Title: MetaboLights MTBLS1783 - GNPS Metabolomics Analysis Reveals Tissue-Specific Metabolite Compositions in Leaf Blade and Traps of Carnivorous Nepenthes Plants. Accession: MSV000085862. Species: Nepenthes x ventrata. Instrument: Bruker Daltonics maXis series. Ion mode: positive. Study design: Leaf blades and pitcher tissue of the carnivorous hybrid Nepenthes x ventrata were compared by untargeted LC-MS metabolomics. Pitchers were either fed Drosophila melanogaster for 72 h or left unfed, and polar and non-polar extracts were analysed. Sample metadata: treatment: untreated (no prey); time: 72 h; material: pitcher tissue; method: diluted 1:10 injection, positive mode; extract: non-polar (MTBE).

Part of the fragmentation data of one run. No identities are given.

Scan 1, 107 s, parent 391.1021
391.1042 ... 9999
374.0951 ... 1749
249.8896 ... 1488
234.9533 ... 1305
247.9044 ... 1305
81.0320 ... 1254
226.8877 ... 1254
188.8772 ... 1097
160.8854 ... 1044
288.9159 ... 1018
228.0514 ... 992
190.0145 ... 966
201.8291 ... 966
373.1047 ... 966

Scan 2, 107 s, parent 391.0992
391.1007 ... 9999
229.0464 ... 2149
77.8738 ... 1658
57.0692 ... 1399
197.8742 ... 1399
185.0442 ... 1295
202.8939 ... 1191
228.8987 ... 1166
240.0507 ... 1166
171.8885 ... 1114
248.9327 ... 1114
300.9018 ... 1088
88.0764 ... 1062
296.2767 ... 1036

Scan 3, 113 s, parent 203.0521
203.0512 ... 9999
163.0192 ... 4304
181.0267 ... 2805
118.9419 ... 2248
121.9663 ... 1734
131.9618 ... 1456
136.9517 ... 1328
62.9304 ... 1285
136.9064 ... 1263
113.9630 ... 1242
120.9803 ... 1157
148.9734 ... 1157
72.9377 ... 1092
119.0269 ... 1092

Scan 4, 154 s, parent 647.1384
139.0391 ... 9999
123.0437 ... 5048
273.0741 ... 4228
177.0526 ... 3650
357.0591 ... 2927
151.0374 ... 2178
140.0420 ... 2023
124.0464 ... 1400
125.0233 ... 1258
153.0149 ... 1047
59.0613 ... 806
139.0669 ... 735
358.0626 ... 735
117.9088 ... 707

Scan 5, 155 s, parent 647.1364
139.0394 ... 9999
123.0441 ... 4526
273.0776 ... 1948
177.0555 ... 1725
153.0200 ... 1632
205.0515 ... 1335
357.0632 ... 1048
124.0862 ... 928
138.1427 ... 584
141.0455 ... 584
109.0647 ... 482
140.0401 ... 482
58.9182 ... 436
272.0969 ... 399

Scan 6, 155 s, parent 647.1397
139.0384 ... 9999
123.0444 ... 3935
177.0535 ... 1932
273.0756 ... 1863
153.0174 ... 926
151.0374 ... 777
274.0802 ... 679
140.0406 ... 644
205.0496 ... 485
477.1181 ... 380
151.1096 ... 353
187.1328 ... 353
327.0872 ... 353
314.9924 ... 344

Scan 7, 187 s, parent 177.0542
137.0231 ... 9999
177.0524 ... 8315
131.0491 ... 2868
81.0344 ... 2756
55.0178 ... 2091
121.0661 ... 1459
107.0132 ... 1443
53.0381 ... 1410
150.0657 ... 1102
103.0552 ... 1037
109.0362 ... 972
86.0998 ... 859
149.0587 ... 859
118.0837 ... 843

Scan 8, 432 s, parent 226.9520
90.9763 ... 9999
200.1253 ... 2074
183.0632 ... 1417
95.0838 ... 1260
83.0969 ... 1128
94.0637 ... 1023
109.0666 ... 997
123.0823 ... 971
81.0733 ... 945
46.0648 ... 682
97.0660 ... 630
76.0301 ... 525

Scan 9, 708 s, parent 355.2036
86.0963 ... 9999
91.0526 ... 7201
263.1463 ... 1882
264.1346 ... 1210
247.1526 ... 1075
112.0759 ... 914
178.0854 ... 914
95.0887 ... 726
215.1389 ... 645
93.9726 ... 591
84.0791 ... 538

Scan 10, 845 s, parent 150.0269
121.0384 ... 9999
65.0392 ... 8243
93.0328 ... 2109
122.0348 ... 911
66.0414 ... 693
50.0148 ... 580
94.0378 ... 518
150.0270 ... 493
51.0226 ... 461
48.9773 ... 412
120.8651 ... 337
73.0803 ... 312
73.0634 ... 275
111.0416 ... 243

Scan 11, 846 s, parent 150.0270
121.0299 ... 9999
65.0390 ... 8310
93.0338 ... 1753
150.0266 ... 1152
122.0427 ... 696
75.0225 ... 533
122.0308 ... 515
93.0562 ... 479
111.0417 ... 330
53.0019 ... 298
45.0320 ... 262
120.9603 ... 239
94.0362 ... 231
116.9782 ... 231

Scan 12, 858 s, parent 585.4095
585.4122 ... 9999
59.0605 ... 1247
125.0600 ... 1134
126.0915 ... 1088
245.1868 ... 1043
173.1536 ... 816
367.9391 ... 816
520.1452 ... 771
254.0581 ... 726
240.9694 ... 703
304.9675 ... 703
217.0324 ... 680
156.9425 ... 657
225.0717 ... 657

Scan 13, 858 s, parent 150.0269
65.0391 ... 9999
121.0350 ... 6904
93.0328 ... 2602
122.0415 ... 2095
105.0682 ... 851
95.0917 ... 835
66.0420 ... 818
106.0627 ... 720
79.0535 ... 638
108.8730 ... 556
131.0265 ... 556
150.0281 ... 556
111.0423 ... 475
105.0318 ... 442

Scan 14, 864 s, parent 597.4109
597.4128 ... 9999
117.0536 ... 759
89.0597 ... 716
218.9477 ... 587
174.1284 ... 573
226.9503 ... 573

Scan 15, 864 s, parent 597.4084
597.4120 ... 9999
59.0600 ... 668
341.0135 ... 641
104.9939 ... 557
464.9372 ... 543
595.3119 ... 515
120.1058 ... 376
151.1110 ... 376
411.0209 ... 292
329.0425 ... 279

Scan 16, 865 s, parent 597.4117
597.4123 ... 9999
546.8277 ... 546
151.1496 ... 534
209.1476 ... 419
240.9688 ... 419
205.1206 ... 406
89.0581 ... 368
172.9797 ... 368
298.2383 ... 292
581.4220 ... 292
232.9015 ... 254

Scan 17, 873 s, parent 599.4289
599.4329 ... 9999
597.4152 ... 1455
135.0825 ... 1212
226.9565 ... 1010
90.0664 ... 970
210.1661 ... 889
45.0324 ... 868
379.2723 ... 788
81.0706 ... 768
163.0732 ... 687
415.2576 ... 646
415.3109 ... 646
546.9808 ... 646
596.3347 ... 626

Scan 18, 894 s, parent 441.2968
441.2968 ... 9999
127.0720 ... 1161
238.1595 ... 1059
240.9638 ... 876
60.0828 ... 855
202.1282 ... 815
86.0975 ... 794
103.0424 ... 754
156.0656 ... 754
84.0804 ... 713
106.0673 ... 652
424.3260 ... 652
425.2129 ... 631
119.0817 ... 590

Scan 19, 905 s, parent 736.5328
736.5320 ... 9999
226.9507 ... 967
441.2506 ... 729
550.3469 ... 610
197.1282 ... 550
302.9485 ... 536
321.2519 ... 521
652.8726 ... 506
482.3177 ... 491
90.9788 ... 461
202.0467 ... 461
324.1061 ... 446
601.1932 ... 402
521.2359 ... 387

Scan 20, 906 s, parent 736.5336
736.5330 ... 9999
183.0568 ... 563
181.1248 ... 481
64.9766 ... 457
693.0312 ... 457
226.9486 ... 446
185.0448 ... 387
203.0513 ... 387
300.9136 ... 387
480.7973 ... 375
214.1644 ... 340
403.2241 ... 340
611.5421 ... 281
59.0602 ... 270

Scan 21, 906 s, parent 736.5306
736.5344 ... 9999
390.9239 ... 534
342.9158 ... 446
226.9500 ... 403
601.9722 ... 392
350.8058 ... 381
356.1482 ... 381
483.3214 ... 370
496.1021 ... 370
665.8677 ... 283
574.4796 ... 272
457.9535 ... 261
482.3141 ... 251
588.7922 ... 240

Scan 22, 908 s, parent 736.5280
736.5334 ... 9999
734.1646 ... 386
124.1191 ... 325
310.2826 ... 298
653.5251 ... 277
269.1713 ... 257
90.9761 ... 250
181.0657 ... 250
333.2733 ... 244
530.8223 ... 244
137.0968 ... 230
714.8961 ... 230
253.0568 ... 223
291.0958 ... 210

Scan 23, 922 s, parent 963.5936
963.6003 ... 9999
683.3655 ... 1726
684.3546 ... 1008
302.3539 ... 871
830.9163 ... 803
338.2803 ... 786
135.1173 ... 615
961.5334 ... 444
619.5048 ... 410
683.3317 ... 359

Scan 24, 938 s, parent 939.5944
939.6028 ... 9999
683.3547 ... 525
347.0938 ... 397
659.3716 ... 352
341.1398 ... 330
314.2839 ... 285
584.1948 ... 277
684.3620 ... 247
799.0729 ... 247
348.1049 ... 217
779.8313 ... 202
878.4653 ... 195
594.5094 ... 180
601.1744 ... 157

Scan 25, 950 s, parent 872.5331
146.9817 ... 9999
621.4915 ... 4887
805.5545 ... 4453
804.5532 ... 4170
745.4697 ... 3020
622.4805 ... 2396
746.4858 ... 1961
599.4973 ... 1754
86.0966 ... 1094
747.4853 ... 1000
179.0734 ... 962
147.0027 ... 944
89.0572 ... 906
87.0992 ... 868

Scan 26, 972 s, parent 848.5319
146.9816 ... 9999
780.5501 ... 7558
597.4845 ... 5092
721.4753 ... 4357
848.5425 ... 3647
598.4861 ... 3044
575.5079 ... 2702
722.4832 ... 2362
781.5546 ... 2309
86.0941 ... 1522
145.1375 ... 1260
164.9986 ... 1155
576.4891 ... 971
441.2430 ... 840

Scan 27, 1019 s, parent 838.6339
838.6382 ... 9999
59.0601 ... 1077
223.2079 ... 920
500.3194 ... 868
123.1152 ... 677
312.9295 ... 677
547.7852 ... 590
221.1934 ... 573
255.9774 ... 538
577.5300 ... 538
374.0203 ... 521
520.8074 ... 503
145.1024 ... 434
372.2741 ... 434

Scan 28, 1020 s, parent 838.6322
838.6419 ... 9999
163.1483 ... 475
59.0596 ... 446
226.9500 ... 285
288.1725 ... 266
623.1235 ... 266
294.0146 ... 247
470.9230 ... 237
411.1436 ... 218
429.1646 ... 218
320.9193 ... 199
601.3892 ... 190

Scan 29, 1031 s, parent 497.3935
497.3964 ... 9999
226.9537 ... 1913
89.0606 ... 1888
283.1631 ... 1066
87.0450 ... 1017
199.1494 ... 920
190.1684 ... 896
240.9644 ... 774
128.0585 ... 629
151.1100 ... 581
439.2911 ... 581
149.0956 ... 557
358.9946 ... 557
415.2483 ... 484

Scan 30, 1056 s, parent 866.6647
866.6699 ... 9999
346.1952 ... 1100
147.1180 ... 1023
226.9485 ... 908
315.0047 ... 850
325.0288 ... 810
390.1947 ... 734
90.9751 ... 676
123.1167 ... 579
528.3307 ... 579
158.9655 ... 560
500.3236 ... 540
841.4536 ... 502
492.9636 ... 482

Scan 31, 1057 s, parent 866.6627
866.6721 ... 9999
203.0856 ... 1224
200.9508 ... 918
89.0742 ... 837
306.2479 ... 694
135.0731 ... 592
265.1395 ... 551
82.9433 ... 531
627.5509 ... 490
736.8411 ... 449

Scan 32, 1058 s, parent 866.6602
363.1355 ... 9999
827.8481 ... 7906
414.1714 ... 6280
619.0388 ... 6280
500.3246 ... 6049
343.0169 ... 5581
785.3853 ... 5581
90.0943 ... 5349
609.1094 ... 5349
745.8516 ... 5118
742.8553 ... 4652

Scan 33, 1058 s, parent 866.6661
866.6710 ... 9999
111.1169 ... 799
686.6035 ... 705
135.0789 ... 674
388.8599 ... 659
124.0847 ... 580
515.3081 ... 533
484.0663 ... 502
192.9184 ... 486
312.9976 ... 439
500.3257 ... 423
790.6327 ... 423
288.1263 ... 360
205.0820 ... 345

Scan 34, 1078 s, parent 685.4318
685.4377 ... 9999
429.0898 ... 4289
147.0649 ... 3881
355.0669 ... 3003
341.0193 ... 2710
221.0820 ... 2529
225.0412 ... 1874
342.0194 ... 1603
400.9796 ... 1557
285.0078 ... 1534
431.0764 ... 1512
361.0216 ... 1286
430.0923 ... 1286
91.0645 ... 1219

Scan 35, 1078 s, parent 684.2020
341.0182 ... 9999
684.2042 ... 9638
429.0860 ... 8183
355.0665 ... 7709
73.0458 ... 7636
281.0507 ... 4873
225.0424 ... 4799
149.0427 ... 3928
222.0875 ... 3708
268.0011 ... 3672
147.0655 ... 3418
359.0275 ... 3344
431.0859 ... 3054
221.0815 ... 3017

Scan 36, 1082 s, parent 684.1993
221.0829 ... 9999
684.2015 ... 8734
73.0466 ... 8710
355.0694 ... 8051
359.0296 ... 7773
167.0548 ... 6948
429.0865 ... 5825
147.0648 ... 4643
341.0175 ... 4038
343.0178 ... 4011
207.0321 ... 3435
149.0447 ... 3325
239.0936 ... 2995
223.0643 ... 2912

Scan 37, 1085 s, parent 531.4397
177.0543 ... 9999
145.0285 ... 3872
195.0634 ... 2505
196.0673 ... 1059
178.0596 ... 945
147.0333 ... 558
459.2977 ... 558
117.0354 ... 512
149.0577 ... 512
195.1740 ... 512
197.0719 ... 512
131.0473 ... 490
104.9978 ... 444
145.8454 ... 421

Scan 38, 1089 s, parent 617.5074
617.5121 ... 9999
217.7620 ... 1722
140.9723 ... 1139
199.0956 ... 1139
342.9081 ... 944
291.2999 ... 917
527.7670 ... 861
327.0009 ... 806
87.0545 ... 722
158.9658 ... 722
387.2529 ... 639
313.3442 ... 555

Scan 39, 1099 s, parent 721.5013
59.0603 ... 9999
60.0623 ... 1073
721.4944 ... 1073
392.8407 ... 834
243.9488 ... 775
227.1960 ... 566
303.2539 ... 462
444.9384 ... 462
137.1321 ... 447
323.1216 ... 417
252.9900 ... 402
312.0140 ... 388
642.6686 ... 358
217.1217 ... 298

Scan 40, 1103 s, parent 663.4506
495.2649 ... 9999
439.2058 ... 9789
383.1392 ... 5751
496.2697 ... 4440
663.4558 ... 4079
57.0700 ... 2695
551.3227 ... 2561
607.3929 ... 2030
440.2081 ... 2012
327.0806 ... 1936
552.3439 ... 1518
207.1247 ... 1328
608.3926 ... 1196
140.1160 ... 1063

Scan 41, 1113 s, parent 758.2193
281.0508 ... 9999
73.0467 ... 8056
147.0641 ... 7372
299.0622 ... 6767
149.0457 ... 5380
758.2263 ... 5351
221.0862 ... 3964
355.0695 ... 3889
341.0170 ... 3359
282.0540 ... 3232
207.0280 ... 3181
184.0710 ... 3132
239.0946 ... 3005
148.0669 ... 2197

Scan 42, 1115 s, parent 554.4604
554.4626 ... 9999
59.0580 ... 790
313.1764 ... 790
88.0752 ... 686
256.9592 ... 671
200.9499 ... 641
259.1214 ... 626
216.9256 ... 596
420.8883 ... 596
108.0518 ... 566
119.0850 ... 552
103.0364 ... 507
539.3106 ... 507
352.9607 ... 492

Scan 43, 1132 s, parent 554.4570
554.4645 ... 9999
420.8937 ... 1783
419.2189 ... 1659
352.8968 ... 1618
332.9194 ... 1493
359.0440 ... 1410
223.8713 ... 1369
151.0761 ... 1203
45.0326 ... 1161
552.3215 ... 1161
288.1391 ... 1120
145.0995 ... 1079
153.0533 ... 1079
418.9133 ... 954

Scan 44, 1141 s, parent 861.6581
861.6563 ... 9999
398.3896 ... 1252
840.5393 ... 917
468.2985 ... 872
302.9399 ... 850
594.7804 ... 760
242.9694 ... 738
265.2599 ... 738
343.0288 ... 738
166.9455 ... 716
150.1348 ... 693
392.1993 ... 693
554.8199 ... 693
352.9040 ... 649

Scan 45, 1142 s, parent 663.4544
495.2657 ... 9999
439.2037 ... 5414
663.4491 ... 4228
440.2056 ... 3427
496.2693 ... 2820
383.1430 ... 2507
551.3275 ... 1528
607.3959 ... 934
497.2659 ... 920
609.3972 ... 905
363.1728 ... 861
59.0600 ... 653
608.3998 ... 594
387.0129 ... 579

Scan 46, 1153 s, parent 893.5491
539.2413 ... 9999
540.2438 ... 4553
615.2596 ... 1695
893.5581 ... 1463
616.2612 ... 787
614.2573 ... 606
541.2446 ... 596
583.2383 ... 348
584.2273 ... 343
555.2369 ... 313
542.2328 ... 257
527.2051 ... 227
572.2629 ... 222
543.2218 ... 217

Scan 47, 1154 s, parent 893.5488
539.2419 ... 9999
540.2452 ... 4162
893.5493 ... 1550
615.2556 ... 1106
616.2657 ... 917
583.2223 ... 578
541.2471 ... 361
543.2445 ... 311
570.2584 ... 250
615.7538 ... 233
603.2143 ... 211
451.3698 ... 200

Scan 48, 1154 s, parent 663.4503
495.2678 ... 9999
439.2009 ... 4111
496.2677 ... 3681
440.2087 ... 2925
607.3937 ... 2495
383.1419 ... 2065
663.4568 ... 1799
551.3315 ... 1554
608.3909 ... 1329
307.1066 ... 1145
57.0746 ... 1125
384.1433 ... 1104
133.0844 ... 1002
327.0788 ... 879

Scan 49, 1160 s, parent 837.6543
837.6620 ... 9999
226.9531 ... 1455
441.2761 ... 1131
191.0680 ... 1108
313.9814 ... 1039
114.1321 ... 901
172.9794 ... 808
701.9170 ... 808
711.8271 ... 808
90.9748 ... 762
333.2078 ... 693
566.8765 ... 693
357.0688 ... 669
655.8611 ... 646

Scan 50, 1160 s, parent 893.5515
539.2421 ... 9999
540.2449 ... 6850
893.5581 ... 2291
541.2399 ... 1315
284.9963 ... 1274
538.2345 ... 1274
615.2649 ... 1215
583.2391 ... 1195
197.0915 ... 897
121.0984 ... 817
188.1291 ... 737
541.2859 ... 737
616.2619 ... 737
570.2667 ... 618

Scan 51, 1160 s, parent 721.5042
59.0604 ... 9999
721.5034 ... 1346
550.5172 ... 981
60.0654 ... 845
585.8308 ... 822
586.9627 ... 799
719.3989 ... 799
664.4587 ... 616
230.9354 ... 525
495.2552 ... 479
243.9407 ... 456
678.4291 ... 456

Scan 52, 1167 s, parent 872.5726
593.2746 ... 9999
592.2679 ... 4187
533.2542 ... 4162
594.2814 ... 2995
534.2551 ... 2311
595.2725 ... 1946
872.5765 ... 1545
594.3231 ... 660
535.2650 ... 601
396.9587 ... 519
518.3849 ... 519
596.2830 ... 519
300.8997 ... 472
216.9208 ... 448

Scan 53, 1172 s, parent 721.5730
59.0604 ... 9999
721.5829 ... 5087
153.0562 ... 1086
151.1525 ... 952
80.9474 ... 781
227.2020 ... 762
259.0965 ... 705
397.2793 ... 705
593.0854 ... 685
663.4508 ... 648
184.0154 ... 629
60.0569 ... 609
463.3252 ... 590
580.3678 ... 590

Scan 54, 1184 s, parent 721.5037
59.0603 ... 9999
721.5047 ... 2347
240.9697 ... 1044
99.0459 ... 870
230.9384 ... 870
137.0954 ... 826
397.2785 ... 804
224.9495 ... 761
403.2820 ... 761
408.9474 ... 739
434.8982 ... 739
200.9570 ... 696
309.0078 ... 696
294.9339 ... 674

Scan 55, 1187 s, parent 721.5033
59.0609 ... 9999
495.2653 ... 901
262.9222 ... 840
90.9743 ... 779
362.9294 ... 758
385.9108 ... 717
397.2675 ... 655
216.9215 ... 553
228.9546 ... 553
240.9681 ... 533
268.8802 ... 512
226.9541 ... 492
513.2675 ... 492
193.0399 ... 410

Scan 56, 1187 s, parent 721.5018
59.0603 ... 9999
721.5031 ... 2398
445.3084 ... 1040
251.0754 ... 998
101.0586 ... 934
356.9589 ... 934
456.8884 ... 934
193.0181 ... 913
397.2773 ... 849
109.1031 ... 828
428.8876 ... 743
247.0097 ... 722
620.9509 ... 658
137.1314 ... 594

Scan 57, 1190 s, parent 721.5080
59.0604 ... 9999
721.5182 ... 2444
242.1019 ... 1234
394.9608 ... 1234
289.1759 ... 1209
203.1436 ... 1033
259.0908 ... 957
248.0349 ... 907
243.9211 ... 881
131.0889 ... 856
719.3362 ... 856
421.1475 ... 831
431.9123 ... 781
90.9750 ... 756

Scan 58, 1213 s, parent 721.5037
59.0601 ... 9999
59.0723 ... 1316
90.9784 ... 962
60.0579 ... 845
458.3145 ... 825
367.3233 ... 766
397.2736 ... 766
213.1153 ... 746
236.9897 ... 727
421.0846 ... 727
172.9767 ... 668
387.8707 ... 648
331.0051 ... 629
283.8438 ... 609

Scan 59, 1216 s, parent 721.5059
59.0600 ... 9999
172.9818 ... 1645
131.0867 ... 1131
294.9433 ... 1070
233.0382 ... 987
255.9810 ... 926
215.0262 ... 843
299.0233 ... 843
448.9094 ... 823
474.8408 ... 803
240.9682 ... 741
395.1405 ... 741
598.2693 ... 741
551.3225 ... 720

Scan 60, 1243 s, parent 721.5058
59.0595 ... 9999
90.9776 ... 1327
226.9513 ... 1095
106.9492 ... 863
585.9545 ... 842
172.0442 ... 821
472.5046 ... 758
176.9397 ... 737
472.8064 ... 716
402.8226 ... 695
663.4626 ... 695
275.0839 ... 652
495.2755 ... 652
584.8797 ... 652

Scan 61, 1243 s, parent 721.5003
59.0607 ... 9999
459.9506 ... 1050
232.9359 ... 875
267.0633 ... 831
158.9710 ... 788
495.2648 ... 722
713.2025 ... 722
309.0338 ... 635
519.1942 ... 635
663.4539 ... 635
329.9797 ... 591
307.0529 ... 547
160.0596 ... 525
719.6849 ... 525

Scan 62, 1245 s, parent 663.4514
495.2631 ... 9999
439.2033 ... 9262
663.4437 ... 5170
496.2662 ... 3752
383.1418 ... 3386
551.3278 ... 2912
440.1983 ... 1994
552.3327 ... 1969
67.0542 ... 1339
495.4418 ... 1312
497.2678 ... 1312
189.0754 ... 1286
57.0719 ... 1233
109.0644 ... 1181

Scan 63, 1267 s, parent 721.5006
59.0608 ... 9999
721.5101 ... 1631
90.9743 ... 1498
244.9812 ... 1310
157.0836 ... 1230
241.9663 ... 1177
300.9623 ... 1177
213.0070 ... 1123
513.9337 ... 1069
162.9518 ... 1016
261.0714 ... 962
231.0155 ... 909
583.8897 ... 722
240.9721 ... 695

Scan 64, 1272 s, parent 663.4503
495.2673 ... 9999
439.2029 ... 9726
663.4556 ... 6791
383.1452 ... 4004
496.2740 ... 2712
608.3988 ... 2114
307.1111 ... 1990
607.3906 ... 1816
90.9784 ... 1493
551.3283 ... 1368
384.1405 ... 1318
440.2091 ... 1294
168.0751 ... 1020
552.3349 ... 995

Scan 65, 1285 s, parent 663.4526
495.2665 ... 9999
439.2051 ... 4331
663.4525 ... 4021
383.1377 ... 2389
496.2712 ... 2130
551.3306 ... 1649
608.3990 ... 1255
607.3796 ... 1203
79.0528 ... 980
327.0738 ... 859
440.2020 ... 773
57.0700 ... 704
307.1064 ... 687
59.0604 ... 670

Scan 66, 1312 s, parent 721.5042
59.0608 ... 9999
158.9616 ... 1903
95.0837 ... 1498
385.7261 ... 1244
167.1016 ... 812
80.9488 ... 762
240.0575 ... 736
530.8593 ... 710
338.1650 ... 685
465.0722 ... 609
517.0375 ... 609
721.5145 ... 609
231.9305 ... 584
467.4948 ... 558

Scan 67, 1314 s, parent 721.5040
59.0604 ... 9999
404.8239 ... 1350
230.9391 ... 1250
175.0364 ... 1100
347.1411 ... 1025
132.9878 ... 900
455.2600 ... 875
655.8508 ... 775
586.9335 ... 725
589.1288 ... 700
368.2307 ... 525

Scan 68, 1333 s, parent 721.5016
59.0607 ... 9999
721.5071 ... 1306
137.0931 ... 1041
420.8813 ... 959
426.1318 ... 837
60.0626 ... 796
218.9183 ... 796
132.9952 ... 714
256.9442 ... 714
281.1344 ... 714
460.8247 ... 714
275.1903 ... 673
279.0784 ... 673
155.1776 ... 633

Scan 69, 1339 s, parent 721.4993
59.0614 ... 9999
230.9439 ... 1645
587.8402 ... 1357
48.0198 ... 1201
243.8498 ... 1175
189.0829 ... 940
240.1643 ... 940
381.3169 ... 940
380.9378 ... 914
460.7799 ... 809
551.3295 ... 757
447.9143 ... 705
111.1179 ... 574
518.8962 ... 548

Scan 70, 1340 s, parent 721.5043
59.0604 ... 9999
721.5031 ... 2237
419.2202 ... 1240
158.9637 ... 1213
174.9422 ... 1213
719.3632 ... 1159
369.0512 ... 1024
382.0810 ... 889
635.3252 ... 862
674.3893 ... 835
664.9994 ... 782
177.0577 ... 755
362.1648 ... 727
596.8446 ... 727

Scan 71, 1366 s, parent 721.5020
59.0610 ... 9999
721.5071 ... 1684
60.0544 ... 687
447.9068 ... 671
90.9757 ... 624
401.0913 ... 608
99.0410 ... 593
284.9896 ... 577
424.0679 ... 577
80.9486 ... 561
415.1567 ... 530
425.1214 ... 530
664.4490 ... 452
291.9149 ... 437

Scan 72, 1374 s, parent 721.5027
59.0607 ... 9999
83.0483 ... 1092
284.0988 ... 920
332.9438 ... 766
569.3083 ... 766
522.1130 ... 728
196.0290 ... 709
239.1241 ... 690
158.9762 ... 651
719.3062 ... 651
165.9215 ... 632
665.2372 ... 632
495.2536 ... 594
227.0298 ... 575

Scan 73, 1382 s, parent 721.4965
59.0612 ... 9999
85.1060 ... 1506
216.9249 ... 1244
172.9774 ... 786
312.9958 ... 764
396.2727 ... 764
431.1483 ... 764
552.3350 ... 742
133.0849 ... 721
149.0198 ... 677
453.1777 ... 633
539.8997 ... 568
495.2600 ... 524
104.9888 ... 502

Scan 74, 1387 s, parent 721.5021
59.0606 ... 9999
721.5050 ... 2971
95.0847 ... 1139
240.9676 ... 1028
467.0646 ... 1000
227.2046 ... 944
235.0342 ... 917
159.9639 ... 889
448.9188 ... 861
71.0866 ... 806
172.0959 ... 750
409.8340 ... 722
609.5015 ... 695
495.2612 ... 666

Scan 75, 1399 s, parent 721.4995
59.0605 ... 9999
649.3198 ... 1489
274.8806 ... 1111
90.9778 ... 978
365.1378 ... 956
120.9871 ... 845
238.9846 ... 822
247.1695 ... 800
191.0285 ... 778
226.9570 ... 756
461.8506 ... 756
542.9931 ... 733
440.2485 ... 644
585.8449 ... 622

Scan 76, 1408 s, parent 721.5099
59.0606 ... 9999
59.0770 ... 1639
60.0574 ... 1333
80.9482 ... 1278
240.9649 ... 1222
440.0486 ... 1166
64.9292 ... 1055
218.9170 ... 972
95.0894 ... 944
179.1234 ... 944
296.0258 ... 833
314.9120 ... 833
289.0091 ... 806
291.2327 ... 806

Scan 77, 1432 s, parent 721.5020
59.0605 ... 9999
214.9702 ... 1063
173.0187 ... 1022
106.9588 ... 839
60.0558 ... 818
571.5895 ... 757
172.9780 ... 736
663.4550 ... 736
232.9796 ... 695
430.9102 ... 695
519.2318 ... 695
321.2557 ... 634
496.2785 ... 593
467.3877 ... 552

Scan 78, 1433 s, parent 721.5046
59.0605 ... 9999
90.9777 ... 1666
226.9498 ... 1293
231.9651 ... 936
153.0891 ... 917
509.2803 ... 843
509.0619 ... 787
301.2020 ... 768
515.8706 ... 749
586.8929 ... 749
270.0444 ... 712
441.9082 ... 712
526.2755 ... 693
202.9277 ... 674

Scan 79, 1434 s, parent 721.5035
59.0604 ... 9999
80.9479 ... 1187
379.9900 ... 1096
133.0869 ... 1027
227.1982 ... 913
362.9357 ... 913
104.9990 ... 867
610.9050 ... 776
313.0220 ... 753
616.1760 ... 753
312.9817 ... 731
721.5009 ... 662
367.0350 ... 639
398.2726 ... 639

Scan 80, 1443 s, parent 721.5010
59.0605 ... 9999
158.9653 ... 1467
240.9660 ... 1388
397.2819 ... 836
90.9745 ... 647
311.9363 ... 647
119.0082 ... 615
144.0884 ... 615
226.9525 ... 615
498.9781 ... 583
212.9691 ... 505
367.0500 ... 442
371.1604 ... 426
202.9574 ... 394

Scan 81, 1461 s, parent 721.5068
59.0605 ... 9999
226.9549 ... 1731
430.9091 ... 1443
200.9522 ... 1202
507.0376 ... 1202
172.9794 ... 1178
158.9626 ... 1009
490.5150 ... 889
111.0801 ... 865
709.2636 ... 841
721.5003 ... 841
175.0318 ... 745
447.9062 ... 697
518.8873 ... 697

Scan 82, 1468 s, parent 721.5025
59.0617 ... 9999
90.9911 ... 1485
60.0627 ... 1321
478.2829 ... 1203
64.9784 ... 1132
133.0844 ... 1132
243.9411 ... 1085
107.9678 ... 944
230.9393 ... 920
516.9052 ... 896
362.9201 ... 873
475.1326 ... 873
189.9715 ... 849
308.9481 ... 802

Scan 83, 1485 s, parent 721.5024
59.0604 ... 9999
300.9644 ... 1102
183.1782 ... 1074
449.2358 ... 1047
216.9208 ... 937
376.9374 ... 937
719.3312 ... 937
437.1879 ... 909
721.5042 ... 881
269.9999 ... 826
237.0201 ... 799
464.3182 ... 799
664.4478 ... 771
501.8242 ... 744

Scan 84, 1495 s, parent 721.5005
59.0606 ... 9999
226.9534 ... 1368
158.9612 ... 1122
204.0508 ... 893
721.5078 ... 893
90.9748 ... 875
232.9748 ... 837
448.8610 ... 779
572.9162 ... 723
314.9577 ... 703
104.9927 ... 684
240.9670 ... 684
362.9246 ... 684
621.3344 ... 684

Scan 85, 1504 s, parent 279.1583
149.0225 ... 9999
86.0956 ... 1260
121.0274 ... 1260
82.1189 ... 1234
234.1294 ... 1234
149.0733 ... 1209
212.0669 ... 1133
57.0716 ... 1058
79.0531 ... 1058
93.0317 ... 1033
167.0376 ... 1033
69.0683 ... 1008
105.0434 ... 1008
128.0648 ... 983

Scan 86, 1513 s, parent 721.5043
59.0606 ... 9999
721.5007 ... 1820
257.1154 ... 1034
412.8202 ... 989
373.1308 ... 944
226.9494 ... 899
60.0581 ... 854
248.0571 ... 854
287.1282 ... 831
656.8116 ... 831
240.9734 ... 809
129.9902 ... 764
266.8456 ... 764
357.1302 ... 764

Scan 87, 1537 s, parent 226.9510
90.9761 ... 9999
91.0528 ... 4055
121.1001 ... 2688
91.0014 ... 1240
151.0752 ... 1218
104.0556 ... 1155
167.1101 ... 1135
57.0340 ... 1113
163.1311 ... 1071
149.0830 ... 945
95.0925 ... 882
168.1433 ... 861
74.9297 ... 840
135.1179 ... 819

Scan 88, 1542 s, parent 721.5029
59.0608 ... 9999
172.9825 ... 1346
230.9343 ... 1346
90.9742 ... 1210
82.9437 ... 1096
60.0656 ... 1027
535.2440 ... 1005
227.9516 ... 959
147.0775 ... 936
248.0939 ... 913
264.8540 ... 913
228.2101 ... 867
434.9124 ... 822
299.1581 ... 799

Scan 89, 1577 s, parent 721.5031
59.0601 ... 9999
240.9666 ... 2214
59.0357 ... 1252
256.9617 ... 1208
214.9621 ... 1006
123.1193 ... 939
257.9638 ... 939
90.9802 ... 917
282.2899 ... 917
113.0936 ... 872
227.1983 ... 850
549.2526 ... 850
664.3872 ... 783
60.0643 ... 760

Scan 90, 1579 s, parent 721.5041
59.0600 ... 9999
721.5037 ... 1792
186.9945 ... 1155
90.9770 ... 991
186.9414 ... 944
104.9921 ... 920
214.9659 ... 920
216.9212 ... 896
303.1877 ... 873
226.9522 ... 802
158.9661 ... 778
254.9788 ... 731
447.8983 ... 731
407.1343 ... 707

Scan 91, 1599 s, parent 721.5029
59.0603 ... 9999
226.9533 ... 1323
458.9443 ... 1050
158.9648 ... 945
255.1123 ... 924
470.8667 ... 861
368.9124 ... 798
90.9763 ... 756
159.9668 ... 714
254.9858 ... 714
172.9797 ... 693
230.9387 ... 630
296.2713 ... 630
435.1768 ... 609

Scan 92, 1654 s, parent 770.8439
226.9509 ... 9999
158.9645 ... 2898
362.9288 ... 2495
430.9197 ... 2391
566.8840 ... 1135
634.8694 ... 1047
227.9527 ... 942
240.9748 ... 942
294.9355 ... 715
175.1138 ... 663
764.8127 ... 663
104.9927 ... 628
498.8855 ... 611
223.0793 ... 593
